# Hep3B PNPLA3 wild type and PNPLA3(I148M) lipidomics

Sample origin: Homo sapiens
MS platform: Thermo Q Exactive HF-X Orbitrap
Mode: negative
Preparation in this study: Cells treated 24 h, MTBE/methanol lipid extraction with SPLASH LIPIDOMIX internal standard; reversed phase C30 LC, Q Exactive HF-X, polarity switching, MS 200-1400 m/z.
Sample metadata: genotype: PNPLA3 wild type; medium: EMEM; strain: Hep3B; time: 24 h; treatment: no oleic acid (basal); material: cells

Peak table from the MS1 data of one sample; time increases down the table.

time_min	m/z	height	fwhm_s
20.45	482.3356	4.4e4	20
20.45	243.1600	4.3e4	19
20.45	239.1289	4.2e4	63
20.45	249.9713	3.9e4	13
20.45	530.8681	3.8e4	18
20.45	294.9820	3.6e4	27
20.46	306.9190	2.1e5	24
20.46	400.9092	1.9e5	24
20.46	334.9973	1.7e5	34
20.46	238.9316	1.5e5	27
20.46	470.9720	1.1e5	23
20.46	464.9550	5.1e4	18
20.46	473.2825	4.2e4	12
20.46	418.9588	4.0e4	14
20.48	214.4409	8.3e4	13
20.48	308.9161	7.5e4	15
20.48	435.8939	4.9e4	21
20.48	506.9819	4.5e4	20
20.48	610.5621	4.5e4	23
20.48	600.9306	3.7e4	19
20.48	385.9519	3.6e4	12
20.49	504.9366	3.2e5	20
20.49	514.8932	1.5e5	22
20.49	584.5330	8.9e4	27
20.49	556.8809	6.8e4	20
20.49	488.8932	5.9e4	22
20.49	460.9435	4.1e4	20
20.49	486.4232	3.6e4	8
20.51	572.8536	4.0e4	18
20.51	503.9358	3.8e4	17
20.52	715.6131	6.5e4	18
20.52	794.6324	4.4e4	18
20.52	532.9426	4.3e4	20
20.52	582.5314	3.6e4	9
20.54	588.8977	1.7e5	20
20.54	621.6194	1.3e5	118
20.54	650.8679	4.8e4	19
20.54	646.8570	4.5e4	16
20.55	735.5818	1.8e5	20
20.55	797.6028	1.3e5	6
20.55	582.8804	7.3e4	20
20.55	859.5871	6.2e4	8
20.55	578.8690	5.9e4	20
20.57	813.5982	2.6e5	8
20.57	762.6016	1.1e5	9
20.57	793.6293	9.4e4	8
20.57	572.9246	5.0e4	19
20.57	540.9050	3.9e4	19
20.57	462.3225	3.8e4	19
20.58	606.9476	7.3e4	21
20.58	713.6205	7.0e4	23
20.58	719.5863	6.5e4	7
20.58	674.9345	5.3e4	19
20.58	724.8734	4.3e4	9
20.60	656.8854	1.9e5	20
20.60	510.8813	8.6e4	19
20.60	386.9397	7.0e4	24
20.60	604.8721	6.0e4	19
20.60	672.8593	4.8e4	19
20.60	504.8652	4.8e4	19
20.60	956.8652	4.3e4	6
20.61	538.9598	1.3e5	22
20.61	958.8802	1.3e5	4
20.61	932.8658	1.1e5	5
20.61	333.9380	9.3e4	22
20.61	702.5875	9.0e4	9
20.61	609.5586	8.8e4	22
20.61	624.8684	5.9e4	18
20.61	376.9037	5.1e4	22
20.61	280.8985	3.7e4	8
20.63	214.4378	9.2e4	9
20.63	240.9286	6.5e4	6
20.63	265.9506	5.1e4	24
20.63	462.8805	5.1e4	6
20.63	322.8931	3.7e4	20
20.63	229.9371	3.6e4	22
20.64	356.1441	5.3e4	14
20.64	387.1026	4.0e4	19
20.66	249.0275	8.0e4	4
20.66	224.9988	3.8e4	31
20.66	379.1563	3.6e4	10
20.67	953.7823	7.0e4	4
20.67	330.9933	3.8e4	4
20.67	207.1022	3.6e4	15
20.70	225.0073	1.0e5	9
20.70	927.7663	4.8e4	4
20.70	217.0002	3.6e4	6
20.71	336.9415	9.1e4	12
20.71	893.7376	6.0e4	6
20.71	269.2123	3.6e4	30
20.73	215.0046	7.1e4	8
20.73	257.0518	4.2e4	8
20.73	299.0263	4.2e4	11
20.73	215.1285	3.8e4	58
20.76	851.7350	1.2e5	4
20.76	955.7951	5.2e4	8
20.76	867.7222	3.9e4	4
20.76	251.0921	3.8e4	5
20.77	247.8196	1.2e5	16
20.77	249.0281	1.2e5	6
